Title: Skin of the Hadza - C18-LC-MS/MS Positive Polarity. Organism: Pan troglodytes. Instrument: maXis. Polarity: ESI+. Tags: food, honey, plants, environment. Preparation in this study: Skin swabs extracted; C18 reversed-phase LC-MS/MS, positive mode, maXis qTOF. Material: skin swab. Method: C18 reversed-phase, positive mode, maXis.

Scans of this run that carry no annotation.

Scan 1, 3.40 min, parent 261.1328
101.0613 24%
129.9587 20%
130.0856 20%
134.0129 18%
144.9911 23%
159.8973 23%
162.0085 18%
175.0612 23%
186.1132 66%
199.9612 29%
200.1311 18%
200.9521 18%
203.0364 27%
205.1307 17%
221.0498 23%
251.1185 19%
256.0608 19%
261.1339 100%

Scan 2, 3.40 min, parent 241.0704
105.0331 69%
145.0991 46%
156.1384 100%
156.9669 16%
161.9579 62%
176.9366 68%
182.0507 41%
185.0870 54%
194.9410 30%
197.9701 47%
198.0288 39%
199.0205 36%
201.1805 80%
205.1507 23%
216.9689 50%
241.0682 100%

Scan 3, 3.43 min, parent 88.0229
86.0076 96%
88.0205 100%

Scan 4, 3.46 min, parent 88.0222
76.5161 76%
85.6393 6%
88.0256 100%

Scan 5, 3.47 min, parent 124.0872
108.0498 46%
124.0867 100%

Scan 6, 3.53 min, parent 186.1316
84.9613 22%
107.0560 12%
110.0242 15%
127.0760 15%
127.0923 30%
143.9963 30%
145.1044 28%
160.9778 12%
162.0078 31%
163.0065 12%
163.1167 100%
163.9707 13%
164.1218 14%
169.0814 13%
171.0467 15%
180.0051 13%
181.1283 21%
186.1308 27%

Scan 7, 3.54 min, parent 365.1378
107.0869 51%
139.9840 45%
185.1137 61%
186.9441 62%
189.9134 51%
225.9871 48%
241.1781 75%
249.9198 53%
256.0705 48%
259.1306 50%
288.0432 46%
290.9727 45%
300.9806 48%
307.0784 49%
311.0911 49%
332.0376 61%
347.3981 56%
365.1351 100%

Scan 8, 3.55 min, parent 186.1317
89.0415 23%
117.9839 20%
124.9647 21%
126.9977 22%
127.0943 20%
144.9938 20%
145.1059 21%
146.1069 26%
155.0401 23%
160.0459 24%
162.0108 37%
163.0150 21%
163.1161 100%
164.1187 27%
171.1587 21%
181.1257 23%
182.1297 32%
186.1327 37%

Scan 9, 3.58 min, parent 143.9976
83.0195 37%
84.9555 38%
97.0996 46%
104.0089 95%
115.9626 36%
116.9669 54%
122.0162 46%
125.0603 54%
125.9880 40%
133.0459 80%
141.9825 42%
143.9959 100%

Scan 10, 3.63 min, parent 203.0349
103.0355 31%
116.0030 34%
139.9744 30%
140.9783 30%
144.0002 100%
144.9984 42%
156.1011 32%
159.0009 36%
159.1890 37%
160.1009 50%
162.0096 60%
163.0679 40%
180.0187 55%
181.0193 43%
182.0506 39%
186.9547 32%
197.9895 31%
203.0373 36%

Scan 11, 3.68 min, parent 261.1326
82.0259 17%
128.0482 16%
144.0181 19%
160.9802 12%
162.0718 15%
175.0349 21%
184.9783 21%
191.9821 16%
203.0375 23%
211.0155 25%
218.9649 13%
221.0439 17%
222.0086 16%
222.0471 21%
230.0278 22%
237.0277 22%
242.0680 23%
261.1348 100%

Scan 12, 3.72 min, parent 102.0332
79.0163 52%
84.9561 13%
88.0229 100%
92.0226 8%
97.0283 53%
100.0304 16%

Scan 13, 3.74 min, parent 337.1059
83.0246 29%
89.0562 25%
133.0913 24%
145.0103 21%
199.9806 30%
203.0541 21%
253.8762 29%
259.8506 24%
274.8781 19%
293.1636 22%
295.1516 24%
296.0437 23%
298.0861 22%
315.9413 22%
318.9487 27%
319.2914 33%
321.3071 21%
337.1057 100%

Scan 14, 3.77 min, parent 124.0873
75.9986 28%
80.9418 12%
100.0325 35%
124.0871 100%

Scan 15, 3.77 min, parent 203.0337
84.9561 31%
93.0650 37%
96.0170 23%
106.0645 40%
130.0809 25%
135.9763 40%
138.9858 35%
143.9962 100%
157.9672 29%
158.0461 51%
161.0936 43%
162.0089 83%
163.0171 48%
175.0795 38%
178.1258 24%
180.0228 38%
186.1102 47%
191.0849 35%

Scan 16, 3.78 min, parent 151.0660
81.0689 83%
88.0441 81%
105.9765 75%
114.0306 52%
116.9665 53%
122.9214 20%
128.0201 53%
132.0041 81%
134.0864 62%
137.0542 91%
149.0632 100%

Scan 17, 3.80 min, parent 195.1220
82.0241 58%
104.0126 53%
108.9610 54%
112.0058 57%
133.0823 58%
136.0751 89%
137.0775 48%
150.1232 60%
151.9705 72%
160.9902 52%
171.9552 55%
173.0153 100%
173.1095 71%
177.1137 46%
179.1069 61%
192.1115 63%
193.0274 49%
195.1194 47%

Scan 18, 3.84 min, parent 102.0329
79.0156 33%
84.9596 12%
88.0230 100%
89.0245 11%
95.0299 14%
97.0286 33%

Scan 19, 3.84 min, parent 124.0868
83.0157 24%
88.0237 21%
92.0208 27%
100.0335 23%
101.0293 25%
107.0642 14%
109.0359 21%
124.0855 100%

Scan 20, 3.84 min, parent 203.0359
84.9591 43%
90.9748 33%
97.9909 44%
107.0004 38%
115.9967 39%
133.9807 50%
135.9926 40%
142.9754 31%
143.9966 100%
160.9701 31%
162.0034 32%
162.0212 46%
163.0053 46%
167.0605 33%
179.0825 45%
180.0165 78%
185.0946 40%
199.0457 47%

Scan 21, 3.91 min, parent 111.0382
79.0169 79%
83.0190 44%
87.0023 26%
88.0218 100%
89.9420 14%
97.0259 80%
98.0102 37%
98.0929 8%
99.0127 60%
100.0203 26%
106.0028 23%
109.0146 30%
109.0354 36%

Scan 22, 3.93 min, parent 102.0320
79.0165 33%
84.9557 18%
88.0219 100%
97.0274 73%
100.0341 11%
100.1136 12%

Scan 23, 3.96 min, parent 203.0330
88.0718 34%
101.0569 94%
116.0047 40%
142.0634 47%
143.9944 100%
144.0093 52%
146.9990 54%
160.9618 37%
161.9825 48%
162.0044 35%
179.0159 40%
179.9875 33%
180.0151 47%
181.0137 33%
186.0553 40%
192.9719 34%
194.0556 43%
197.0276 33%

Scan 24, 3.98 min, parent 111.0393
88.0220 57%
92.9650 17%
96.0069 20%
96.9443 20%
97.0250 100%
98.0279 32%
99.0154 36%
100.0103 53%
100.0256 35%
108.0163 27%
109.0312 21%

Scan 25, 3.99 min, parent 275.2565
80.9487 36%
90.0608 28%
105.0327 28%
109.0395 41%
154.9773 36%
168.9927 100%
183.0197 25%
216.0582 50%
219.0669 52%
235.0657 24%
247.0666 42%
275.2567 7%

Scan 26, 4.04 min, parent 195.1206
89.0614 21%
91.9553 12%
104.0586 31%
116.9959 25%
121.0782 9%
121.1044 26%
135.0913 17%
136.0729 100%
166.1073 24%
169.1007 18%
172.9749 18%
173.0273 32%
173.9674 13%
195.1229 30%

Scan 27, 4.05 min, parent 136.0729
84.8770 4%
87.9449 38%
98.9690 32%
136.0718 100%

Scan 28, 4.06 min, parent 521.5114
101.9482 54%
157.1206 100%
163.0723 55%
233.9390 67%
248.9199 55%
275.1608 52%
293.8745 83%
357.4058 49%
379.9065 52%
402.9463 74%
441.8398 58%
452.5312 64%
453.9534 54%
462.1273 61%
494.8972 55%
495.2732 77%
496.3312 55%
508.0128 65%

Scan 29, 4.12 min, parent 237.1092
94.0764 25%
124.0368 34%
148.9752 30%
178.9702 22%
178.9914 25%
179.0127 28%
194.9347 45%
202.1368 29%
203.2407 13%
203.9073 15%
204.1317 13%
205.0417 4%
216.0553 25%
219.9596 27%
237.1097 100%

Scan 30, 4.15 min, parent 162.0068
84.9578 43%
110.8869 74%
115.9728 51%
115.9985 53%
116.8545 47%
118.0633 60%
121.9752 58%
128.0547 80%
138.9901 39%
139.9853 100%
143.9957 17%
149.0651 43%

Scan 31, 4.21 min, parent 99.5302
79.0159 61%
88.0219 52%
92.9707 10%
93.0340 16%
93.1069 7%
94.0860 4%
97.0266 100%
97.0891 8%

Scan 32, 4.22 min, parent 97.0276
88.2136 100%

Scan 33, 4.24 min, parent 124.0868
82.0112 2%
90.9441 19%
91.0238 17%
112.0244 11%
115.8657 2%
124.0856 100%

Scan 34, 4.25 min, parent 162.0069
79.9999 38%
84.9596 36%
96.0810 50%
99.1156 55%
118.9723 39%
119.0482 51%
120.9824 30%
121.9728 49%
130.1033 5%
137.9864 14%
138.9855 47%
139.9832 100%
140.0281 60%
140.0634 49%
149.0577 41%
151.0645 23%
160.0728 58%
162.0045 50%

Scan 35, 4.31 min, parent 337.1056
151.0425 25%
151.0963 19%
171.1343 20%
172.0980 18%
194.9597 25%
196.0299 34%
208.0992 17%
208.9720 25%
225.1112 19%
253.9485 19%
258.2501 19%
262.8650 26%
277.0409 18%
298.7105 17%
306.8820 18%
319.2906 19%
320.2916 32%
337.1080 100%

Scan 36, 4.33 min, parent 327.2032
85.0641 20%
109.9300 15%
125.1309 33%
139.9859 14%
141.1669 22%
181.0322 20%
183.1355 17%
192.1413 20%
203.9416 16%
214.1227 100%
215.1278 38%
221.0137 19%
221.1526 22%
233.0766 16%
294.0081 18%
295.2025 18%
305.9843 16%
325.2747 15%

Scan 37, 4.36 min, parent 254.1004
139.0772 12%
152.8786 11%
172.0958 11%
173.1040 12%
174.1047 14%
188.0435 14%
203.0144 12%
206.9711 12%
210.2217 16%
214.1209 100%
215.0574 12%
220.1163 11%
225.1176 12%
232.1291 11%
235.1486 14%
236.7886 15%
250.8630 11%
254.1003 27%

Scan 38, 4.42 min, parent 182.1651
97.9695 51%
109.0708 50%
113.9645 46%
119.9611 78%
125.0419 51%
126.9837 45%
137.1004 51%
138.0215 44%
138.1255 50%
143.9991 66%
156.1342 45%
158.9755 53%
159.9684 52%
165.1414 100%
171.0694 61%
177.9769 52%
178.9969 51%
182.1683 84%

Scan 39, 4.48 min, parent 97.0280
80.9955 9%
87.0044 100%
95.0318 96%

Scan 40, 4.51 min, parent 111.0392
79.0157 84%
87.0029 38%
88.0225 66%
89.9176 42%
90.0041 39%
97.0272 100%
98.8626 13%
98.9852 22%
99.0132 27%
100.0125 37%
106.9961 25%
108.0289 28%
109.0344 33%

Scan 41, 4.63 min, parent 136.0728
74.9360 13%
88.9622 1%
93.0666 9%
97.0225 10%
117.9658 9%
118.9613 1%
124.0531 15%
136.0729 100%

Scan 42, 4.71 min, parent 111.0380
81.9340 5%
87.0014 77%
88.0011 30%
88.0229 100%
96.0090 37%
97.0285 84%
97.9907 19%
99.0141 48%

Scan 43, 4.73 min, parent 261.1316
98.9873 15%
113.0582 17%
143.9970 23%
144.9984 17%
158.0197 21%
163.0755 16%
166.9370 15%
176.9761 16%
177.0237 21%
180.0202 22%
190.9530 15%
203.0288 17%
219.0647 22%
220.8723 17%
221.0555 16%
222.0054 20%
225.0284 20%
261.1306 100%

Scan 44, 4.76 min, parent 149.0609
88.9550 45%
109.0231 43%
149.0574 100%

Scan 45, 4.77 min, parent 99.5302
77.9960 40%
79.0176 50%
80.9309 19%
87.0097 42%
88.0231 73%
96.0108 64%
97.0267 100%

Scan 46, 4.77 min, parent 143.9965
84.9597 32%
89.0561 55%
98.0968 33%
104.0083 50%
121.9699 67%
122.0145 50%
124.0877 41%
125.0952 61%
127.9893 41%
131.9604 30%
135.0062 35%
143.9990 100%

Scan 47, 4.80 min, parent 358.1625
105.0287 9%
136.0757 9%
194.8681 8%
244.2218 9%
245.0791 100%
246.0855 37%
247.1043 11%
247.8706 9%
262.9747 9%
268.9210 13%
273.0677 8%
296.1219 10%
297.9414 9%
311.1178 9%
316.8885 10%
331.3012 11%
333.0352 11%
356.2571 10%

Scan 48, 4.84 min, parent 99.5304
79.0177 16%
87.0049 100%
97.0257 65%
98.0220 51%

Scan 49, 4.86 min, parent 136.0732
110.0341 8%
113.0410 15%
126.0443 12%
136.0737 100%

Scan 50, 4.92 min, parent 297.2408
98.9930 53%
153.9989 67%
156.0337 49%
206.1080 51%
216.9214 47%
231.9852 41%
236.1494 61%
242.9436 40%
246.0523 76%
252.9992 40%
256.9835 55%
257.2526 67%
268.9603 62%
275.2465 50%
278.2337 46%
279.1133 43%
280.2271 68%
297.2445 100%

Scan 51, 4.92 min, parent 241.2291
109.0978 11%
120.9803 33%
123.1152 43%
128.0479 51%
176.9572 29%
187.9861 34%
190.0772 31%
198.2270 48%
199.0648 41%
210.0600 28%
217.9680 50%
218.0796 46%
220.0777 37%
226.9707 4%
234.0612 17%
241.2302 100%

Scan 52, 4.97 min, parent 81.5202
79.0170 100%
79.5257 77%

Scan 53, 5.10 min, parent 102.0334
79.0162 50%
84.9580 50%
88.0228 100%
89.0169 45%
97.0268 48%
98.0263 50%
99.0229 46%
100.0305 47%

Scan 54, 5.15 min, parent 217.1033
85.1172 2%
97.9886 15%
129.1232 7%
131.0029 18%
141.1691 4%
143.0795 16%
162.9862 18%
173.9627 20%
175.9535 17%
177.0523 20%
190.9909 17%
194.9402 16%
203.1103 2%
205.1385 32%
217.1066 100%

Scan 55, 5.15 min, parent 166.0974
84.9577 18%
98.9731 12%
99.9904 21%
120.0220 23%
121.9706 16%
124.0784 22%
124.0907 17%
125.0879 14%
125.9796 9%
131.0415 19%
143.9957 16%
144.0276 23%
144.9597 14%
147.9673 14%
148.0907 13%
149.0746 17%
153.9618 17%
166.0958 100%

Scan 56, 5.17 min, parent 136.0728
91.0561 12%
117.9510 10%
136.0738 100%

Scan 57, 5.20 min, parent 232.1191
87.0488 39%
99.0426 26%
111.9047 11%
126.9749 34%
143.9587 17%
157.0314 56%
172.0985 100%
173.1092 12%
182.0477 22%
202.1118 30%
204.1037 35%

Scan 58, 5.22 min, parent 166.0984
84.9566 100%
85.0366 44%
118.9701 19%
122.0739 39%
124.0861 94%
125.9907 46%
142.9726 34%
143.9942 25%
150.0716 10%
162.0079 26%
166.1016 57%

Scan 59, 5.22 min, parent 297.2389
95.0858 44%
164.0439 49%
182.1198 61%
186.9134 33%
210.2184 52%
219.1171 32%
250.9507 41%
250.9854 49%
257.1076 34%
257.1363 42%
257.2575 85%
267.1632 34%
275.0886 48%
275.1348 33%
281.1562 32%
292.1325 33%
295.1818 40%
297.2403 100%

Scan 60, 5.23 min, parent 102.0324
79.0156 71%
81.9752 5%
82.0202 15%
84.9614 24%
88.0235 100%
90.0212 17%
91.0267 12%
91.9499 8%
97.0272 30%
97.9709 10%
98.0299 15%
100.0282 11%

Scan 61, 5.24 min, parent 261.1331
133.0634 14%
141.0060 11%
162.0057 18%
176.1168 13%
179.0019 14%
196.9184 16%
202.9713 14%
203.0322 11%
203.0676 11%
213.9735 15%
214.9926 12%
219.0638 15%
221.0428 15%
228.9965 16%
237.0939 12%
237.9733 14%
246.1610 13%
261.1313 100%

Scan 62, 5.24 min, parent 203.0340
93.0685 46%
97.9924 100%
98.9809 46%
114.9535 36%
142.9700 44%
143.9917 41%
144.0967 20%
154.0233 45%
159.0028 35%
162.0102 64%
163.0013 48%
163.9774 42%
169.0494 35%
179.0045 36%
180.0198 25%
181.0051 5%
184.9639 22%
201.1174 32%

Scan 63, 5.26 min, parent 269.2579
87.0429 29%
97.0988 24%
101.0587 19%
116.0024 37%
140.0631 35%
143.0150 20%
172.0898 20%
180.9434 17%
186.1256 27%
199.0137 35%
200.0163 23%
206.0931 18%
211.1529 19%
226.2517 22%
229.2280 33%
245.0826 33%
246.9381 36%
269.2583 100%

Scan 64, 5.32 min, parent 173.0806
87.0431 54%
93.0015 5%
95.0838 41%
100.9910 47%
114.0890 100%
132.0070 43%
143.9942 48%
148.9776 51%
149.9353 34%
150.0181 46%
152.0068 46%
156.9863 47%
158.0992 43%

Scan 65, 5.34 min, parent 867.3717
226.1025 7%
249.1051 7%
266.2084 7%
279.2390 6%
308.8562 6%
343.1310 7%
453.1690 100%
453.3904 9%
454.1689 44%
454.2468 8%
455.1781 27%
456.1617 6%
481.7699 6%
608.8226 6%
735.8001 6%
750.7546 8%
792.2343 7%
796.0834 6%

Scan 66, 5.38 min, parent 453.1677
167.1087 16%
195.0708 25%
239.0883 21%
245.9399 19%
252.8946 22%
274.9732 19%
282.8690 19%
331.2107 19%
337.1092 18%
344.9884 17%
347.9378 24%
375.2440 26%
394.2304 34%
402.6516 19%
402.9548 34%
431.0911 15%
434.3459 17%
453.1687 100%

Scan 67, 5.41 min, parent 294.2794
144.9670 27%
162.0056 16%
162.0511 26%
183.0495 27%
194.9821 15%
196.2056 30%
204.1035 14%
218.9407 21%
225.0637 21%
230.9115 21%
235.0508 19%
238.1487 17%
241.0477 20%
247.2451 35%
265.2593 10%
271.0151 12%
275.2571 12%
294.2830 100%

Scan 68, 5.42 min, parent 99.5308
87.0005 45%
88.0222 22%
97.0274 100%
98.0162 49%

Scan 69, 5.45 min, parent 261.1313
113.0558 22%
113.9730 18%
123.1261 30%
125.0640 12%
138.1639 2%
140.9943 20%
143.9966 19%
160.9922 21%
204.0322 19%
204.0578 17%
213.9650 18%
221.1553 31%
222.0194 14%
227.1651 22%
233.1159 8%
251.0262 26%
261.1330 100%

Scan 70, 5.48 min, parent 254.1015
107.0864 18%
149.1305 20%
161.9827 18%
172.0912 25%
172.1111 17%
172.9756 20%
173.1011 23%
176.0458 15%
180.0144 21%
180.1051 26%
182.9794 15%
202.0097 26%
211.2286 21%
212.0239 19%
213.0120 26%
219.0494 20%
231.0292 20%
254.1003 100%

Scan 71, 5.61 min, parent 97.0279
90.0934 100%

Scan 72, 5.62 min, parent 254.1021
87.0528 24%
122.0064 28%
135.0508 18%
138.0937 30%
140.0453 18%
167.0710 29%
172.0987 100%
194.0789 21%
194.9967 24%
197.1906 29%
210.9292 24%
214.0077 30%
214.1261 19%
235.9610 18%
237.2148 18%
238.1588 24%
238.2356 23%
254.0995 73%

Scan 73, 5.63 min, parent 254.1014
87.0421 47%
105.0292 46%
124.0862 39%
133.0803 33%
136.9615 40%
169.1411 35%
172.0935 67%
194.1316 31%
196.0784 48%
210.1014 37%
212.1380 33%
213.9256 33%
214.9212 40%
230.1549 38%
231.9863 46%
232.0257 29%
239.1480 33%
254.1041 100%

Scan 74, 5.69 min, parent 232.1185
107.0745 96%
114.9754 79%
116.0481 59%
130.0834 39%
138.0524 52%
161.0636 62%
171.8980 100%
172.0995 44%
172.9893 68%
174.0054 71%
175.1271 34%
185.9695 86%
190.1162 59%
213.9456 68%
215.0201 52%
